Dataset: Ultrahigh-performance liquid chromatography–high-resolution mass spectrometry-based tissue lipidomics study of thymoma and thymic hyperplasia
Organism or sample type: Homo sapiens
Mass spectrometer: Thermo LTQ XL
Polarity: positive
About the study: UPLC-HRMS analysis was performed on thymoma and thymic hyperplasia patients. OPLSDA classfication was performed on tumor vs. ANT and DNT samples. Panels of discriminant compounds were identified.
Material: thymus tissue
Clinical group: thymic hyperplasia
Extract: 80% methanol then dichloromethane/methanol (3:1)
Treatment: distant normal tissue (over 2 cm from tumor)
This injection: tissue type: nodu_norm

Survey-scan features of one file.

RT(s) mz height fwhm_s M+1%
556 429.339 1.2e4 7 -
556 332.331 9.1e3 21 -
556 768.690 7.7e3 9 -
556 741.562 7.4e3 10 -
557 796.620 7.7e4 26 -
557 786.575 6.6e4 19 -
557 200.113 1.7e4 10 -
558 794.624 2.4e4 5 -
558 786.718 2.1e4 15 -
558 718.606 1.7e4 9 -
558 384.336 1.2e4 35 -
559 712.235 8.0e3 20 -
560 786.434 7.6e3 6 -
561 200.109 2.1e4 12 -
562 786.531 3.0e4 8 54
562 744.518 2.2e4 16 -
562 744.654 1.5e4 17 -
562 744.495 1.3e4 13 -
562 776.616 9.0e3 5 -
562 787.701 8.0e3 6 -
563 820.620 3.9e4 34 -
563 747.599 3.6e4 15 -
563 603.510 1.3e4 6 -
563 744.640 1.3e4 7 -
563 338.330 1.2e4 22 -
563 791.531 1.0e4 8 -
563 605.502 8.7e3 9 -
564 787.578 3.0e4 17 -
564 791.541 1.4e4 28 -
564 776.579 1.3e4 12 -
564 813.582 9.2e3 15 -
564 835.601 7.5e3 39 -
564 429.356 1.2e4 15 -
565 198.239 3.0e4 5 -
565 750.591 2.9e4 26 -
565 688.205 1.8e4 6 -
565 605.522 1.6e4 11 -
565 813.595 1.3e4 15 -
565 618.270 8.6e3 9 -
565 774.540 8.2e3 11 -
565 315.446 7.6e3 9 -
566 754.566 7.6e4 26 -
566 821.622 1.9e4 26 -
566 877.548 1.8e4 37 -
566 834.598 1.7e4 24 -
566 663.453 8.6e3 48 -
567 793.567 4.0e4 30 -
567 767.578 1.7e4 27 -
567 766.536 1.5e4 15 51
567 771.577 1.4e4 23 -
567 606.524 1.2e4 11 -
567 130.086 7.6e3 13 -
568 812.650 2.7e4 18 53
568 812.591 2.4e4 17 -
568 812.578 1.9e4 17 -
568 813.549 1.7e4 6 -
568 860.523 1.2e4 24 -
568 966.044 1.2e4 9 -
568 791.597 1.2e4 26 -
568 914.613 8.8e3 26 -
568 732.554 7.9e3 25 -
568 835.668 7.6e3 11 -
569 755.569 1.3e4 26 -
569 794.628 1.0e4 17 -
569 770.627 9.2e3 8 -
569 790.487 7.7e3 7 -
570 768.588 2.7e4 41 -
570 603.517 2.3e4 5 55
570 740.560 1.6e4 12 -
570 790.615 1.1e4 16 -
570 685.220 1.1e4 16 -
570 812.671 1.0e4 17 -
572 797.649 2.6e4 26 -
572 745.525 1.2e4 14 -
572 604.512 1.1e4 17 -
573 780.580 1.2e4 19 -
573 835.619 9.8e3 9 -
573 552.535 9.1e3 26 -
573 760.631 9.0e3 6 -
573 384.364 8.4e3 30 -
574 787.637 1.5e4 11 -
574 828.504 1.3e4 29 57
574 772.612 3.6e4 20 24
574 658.613 2.0e4 23 -
574 795.627 1.6e4 6 -
574 137.046 9.0e3 11 -
574 752.583 8.4e3 25 -
575 816.574 5.6e4 55 -
575 603.506 2.1e4 18 -
575 744.642 2.1e4 5 -
576 812.658 1.7e4 9 -
576 813.582 1.0e4 6 -
576 720.545 7.6e3 11 -
577 744.525 3.0e4 5 -
577 790.520 1.5e4 18 -
577 800.408 1.0e4 34 -
577 790.498 9.0e3 17 -
577 790.487 7.8e3 9 -
577 878.552 7.8e3 24 -
578 200.107 1.8e4 6 -
